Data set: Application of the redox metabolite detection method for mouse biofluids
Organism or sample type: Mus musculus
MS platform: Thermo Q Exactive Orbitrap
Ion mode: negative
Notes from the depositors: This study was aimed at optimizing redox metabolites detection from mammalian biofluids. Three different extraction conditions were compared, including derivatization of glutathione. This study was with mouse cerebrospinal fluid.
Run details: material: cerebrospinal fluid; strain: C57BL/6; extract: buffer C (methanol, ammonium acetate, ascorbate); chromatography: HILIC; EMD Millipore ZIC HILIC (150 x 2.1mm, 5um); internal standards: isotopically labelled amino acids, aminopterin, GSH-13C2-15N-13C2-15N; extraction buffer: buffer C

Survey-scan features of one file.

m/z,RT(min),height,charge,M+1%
166.051,17.71,2.0e4,-,-
160.910,17.73,3.3e4,-,-
168.961,17.73,3.1e4,-,-
144.975,17.76,2.0e4,-,-
96.977,17.78,6.6e4,-,-
134.973,17.78,2.1e4,-,-
197.155,17.78,2.0e4,-,-
142.981,17.81,2.8e4,-,-
292.916,17.81,2.0e4,-,-
90.971,17.83,1.9e5,-,-
134.986,17.83,3.7e4,-,-
169.087,17.83,3.3e4,-,-
158.909,17.83,3.0e4,-,-
199.134,17.83,2.4e4,-,-
138.942,17.83,2.1e4,-,-
233.191,17.83,2.0e4,-,-
232.925,17.86,2.8e4,-,-
223.134,17.91,1.9e4,-,-
169.087,17.93,3.8e4,-,-
155.071,17.96,3.5e4,-,-
212.002,17.96,3.0e4,-,-
145.087,17.96,2.2e4,-,-
166.066,17.96,2.0e4,-,-
96.977,17.98,5.3e4,-,-
392.864,17.98,2.9e4,-,-
125.024,17.98,1.9e4,-,-
93.019,18.01,3.5e4,-,-
166.051,18.01,2.1e4,-,-
108.045,18.01,2.0e4,-,-
211.134,18.06,3.0e4,-,-
249.171,18.06,2.5e4,-,-
134.047,18.06,2.2e4,-,-
154.972,18.09,2.5e4,-,-
96.985,18.09,2.0e4,-,-
149.061,18.11,2.5e4,-,-
330.922,18.14,2.7e4,-,-
187.061,18.14,2.5e4,-,-
163.113,18.14,2.2e4,-,-
96.977,18.16,6.7e4,-,-
232.937,18.16,3.0e4,-,-
